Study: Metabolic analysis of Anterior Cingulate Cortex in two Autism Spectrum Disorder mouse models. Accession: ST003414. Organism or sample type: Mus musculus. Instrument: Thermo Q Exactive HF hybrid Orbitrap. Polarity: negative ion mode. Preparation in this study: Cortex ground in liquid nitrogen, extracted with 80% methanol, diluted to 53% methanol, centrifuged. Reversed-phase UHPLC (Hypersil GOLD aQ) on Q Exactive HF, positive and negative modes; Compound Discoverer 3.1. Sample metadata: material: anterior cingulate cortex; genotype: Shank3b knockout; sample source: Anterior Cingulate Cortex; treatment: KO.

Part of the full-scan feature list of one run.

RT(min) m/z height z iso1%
9.61 763.2960 1.6e5 - -
9.61 763.2291 1.5e5 - -
9.61 790.6299 1.1e5 - -
9.61 885.5447 3.1e5 - -
9.61 820.0600 2.5e5 - -
9.61 819.9129 2.3e5 - -
9.61 885.4653 2.2e5 - -
9.62 851.5633 2.1e5 - -
9.62 962.6779 1.8e5 - -
9.62 1133.8014 1.6e5 2 80
9.62 1134.0509 1.5e5 - -
9.62 790.7366 1.4e5 - -
9.62 819.7599 1.2e5 3 114
9.62 961.9830 1.1e5 - -
9.62 851.6012 1.9e5 - -
9.62 851.7554 1.4e5 - -
9.62 924.7332 1.2e5 - -
9.62 887.7413 1.2e5 - -
9.62 887.8605 1.0e5 - -
9.63 115.9432 3.0e5 - -
9.63 885.5845 3.0e5 - -
9.63 115.8998 1.8e5 - -
9.63 252.9291 1.5e5 - -
9.63 116.9074 1.3e5 - -
9.63 160.9723 1.1e5 - -
9.63 737.8536 1.1e5 - -
9.63 851.4856 3.3e5 - -
9.63 851.4471 2.6e5 - -
9.63 819.8380 2.6e5 - -
9.63 885.7436 2.4e5 - -
9.63 885.6256 2.3e5 - -
9.63 851.6388 1.9e5 - -
9.63 851.4072 1.8e5 - -
9.63 962.8548 1.4e5 - -
9.64 851.5239 3.3e5 - -
9.64 819.8748 2.2e5 - -
9.64 116.9511 2.1e5 - -
9.64 225.0084 1.6e5 - -
9.64 885.8250 1.5e5 - -
9.64 1006.3927 1.3e5 - -
9.64 763.3667 1.3e5 - -
9.64 922.6925 1.1e5 - -
9.64 763.2618 1.1e5 - -
9.64 885.6655 3.1e5 - -
9.64 922.5282 2.6e5 - -
9.64 819.9489 2.5e5 - -
9.64 160.9392 2.5e5 - -
9.64 1006.4846 2.4e5 - -
9.64 922.6522 2.0e5 - -
9.64 820.1347 2.0e5 - -
9.64 922.4423 1.6e5 - -
9.64 790.5222 1.4e5 - -
9.64 885.3439 1.3e5 - -
9.64 850.7518 1.1e5 - -
9.64 1165.5065 1.1e5 - -
9.64 922.5676 3.0e5 - -
9.64 962.5935 2.4e5 - -
9.64 790.5939 1.8e5 - -
9.64 885.4244 1.4e5 - -
9.64 962.7235 1.4e5 - -
9.64 235.9882 1.1e5 - -
9.65 115.9230 3.4e5 - -
9.65 115.8982 3.1e5 - -
9.65 116.9309 2.3e5 - -
9.65 116.9057 2.0e5 - -
9.65 1006.5757 1.2e5 - -
9.65 160.8988 1.1e5 - -
9.66 820.0239 2.6e5 - -
9.66 885.7059 1.6e5 - -
9.66 460.1774 1.4e5 - -
9.66 851.3688 2.0e5 - -
9.67 819.8003 2.0e5 - -
9.67 737.8200 1.1e5 - -
9.67 962.6804 1.6e5 - -
9.68 236.0428 1.3e5 - -
9.69 851.7147 1.4e5 - -
9.69 115.9442 2.7e5 - -
9.69 116.9524 1.9e5 - -
9.70 790.6635 1.6e5 - -
9.70 432.1822 5.1e5 1 22
9.73 925.9444 1.1e5 - -
9.73 235.9090 1.4e5 - -
9.74 115.9165 1.5e5 - -
9.76 187.1345 2.0e5 - -
9.78 229.1452 2.4e5 - -
9.79 236.0388 1.5e5 - -
9.80 682.2606 1.1e5 - -
9.80 115.9165 1.5e5 - -
9.81 115.8995 2.6e5 - -
9.81 116.9071 1.7e5 - -
9.82 241.0547 1.5e5 - -
9.83 115.9167 1.4e5 - -
9.84 235.0401 1.7e5 - -
9.86 116.9056 1.7e5 - -
9.86 115.9165 1.4e5 - -
9.88 236.0427 1.3e5 - -
9.93 115.8989 2.7e5 - -
9.93 235.9094 1.4e5 - -
9.94 115.9445 2.7e5 - -
9.94 236.0421 1.5e5 - -
9.94 115.9163 1.4e5 - -
9.95 115.9427 2.4e5 - -
9.96 235.9059 1.2e5 - -
9.97 173.1189 2.7e5 1 12
9.97 115.9438 2.7e5 - -
9.97 160.9392 2.3e5 - -
9.97 116.9519 1.7e5 - -
9.97 236.0384 1.4e5 - -
9.99 115.8993 2.7e5 - -
9.99 116.9066 1.7e5 - -
10.00 115.9443 2.7e5 - -
10.00 116.9525 1.7e5 - -
10.00 236.0417 1.4e5 - -
10.00 297.1352 1.6e5 - -
10.01 115.9429 2.5e5 1 14
10.01 235.0402 1.5e5 - -
10.01 115.8980 2.8e5 1 11
10.02 199.1345 1.8e5 - -
10.04 235.9114 1.0e5 - -
10.05 221.0825 2.3e5 1 16
10.05 373.0219 1.3e5 - -
10.06 228.1611 6.1e5 1 15
10.06 115.8979 2.6e5 - -
10.06 115.9428 2.5e5 - -
10.06 116.9053 1.7e5 - -
10.07 241.0738 1.3e5 - -
10.08 116.9071 1.6e5 - -
10.09 115.9434 2.8e5 - -
10.09 116.9514 1.8e5 - -
10.09 236.0386 1.5e5 1 25
10.11 235.0402 1.7e5 - -
10.11 434.1980 1.2e5 - -
10.13 116.9321 1.8e5 - -
10.15 129.0926 9.8e5 1 7
10.16 165.0414 6.1e5 - -
10.16 149.0101 3.7e5 - -
10.16 235.9072 1.2e5 - -
10.18 160.9392 2.2e5 - -
10.18 116.9071 1.2e5 - -
10.19 115.9443 2.5e5 - -
10.19 115.8996 2.1e5 - -
10.19 236.0414 1.3e5 - -
10.20 115.9241 3.1e5 - -
10.20 116.9317 2.1e5 - -
10.21 115.9445 2.7e5 - -
10.21 116.9527 1.6e5 - -
10.21 115.8994 2.5e5 - -
10.21 116.9069 1.5e5 - -
10.22 235.0399 1.6e5 - -
10.23 116.9055 1.7e5 - -
10.24 237.9781 1.1e5 - -
10.27 115.9430 2.8e5 - -
10.27 116.9512 1.7e5 - -
10.27 236.0381 1.4e5 - -
10.28 115.9164 1.5e5 - -
10.28 163.0770 1.2e5 - -
10.29 235.9080 1.2e5 - -
10.30 141.0926 1.5e5 - -
10.30 235.9113 1.1e5 - -
10.30 115.9443 2.8e5 - -
10.32 221.1189 1.2e5 - -
10.34 116.9526 1.6e5 - -
10.34 236.0422 1.2e5 - -
10.36 116.9067 1.8e5 - -
10.37 115.9235 3.0e5 - -
10.37 160.9392 2.2e5 - -
10.39 115.8993 2.9e5 - -
10.39 115.9164 1.5e5 - -
10.41 472.2388 1.2e5 1 27
10.43 115.9441 3.0e5 - -
10.44 115.9166 1.5e5 - -
10.45 115.9429 3.0e5 - -
10.46 160.9392 2.2e5 - -
10.48 223.0290 1.9e5 - -
10.48 116.9510 1.8e5 - -
10.48 369.2292 4.6e5 1 22
10.51 115.9166 1.5e5 - -
10.51 115.9435 3.1e5 - -
10.54 301.1598 1.7e5 - -
10.58 235.9071 1.1e5 - -
10.60 115.9449 2.7e5 - -
10.60 115.9166 1.6e5 - -
10.60 116.9530 1.6e5 - -
10.60 116.9319 1.4e5 - -
10.63 243.1608 6.8e5 1 15
10.63 115.9446 2.8e5 - -
10.64 236.0385 1.2e5 - -
10.65 201.1502 2.4e5 - -
10.65 116.9526 1.6e5 - -
10.67 160.9392 2.3e5 - -
10.68 200.1742 1.2e5 - -
10.70 173.1188 2.9e5 - -
10.71 115.8996 2.7e5 - -
10.71 116.9071 1.6e5 - -
10.72 115.9446 2.7e5 - -
10.73 295.1229 1.0e5 - -
10.75 115.8980 3.2e5 1 12
10.76 141.0926 1.6e5 - -
10.76 115.9164 1.5e5 - -
10.77 255.0703 1.9e5 - -
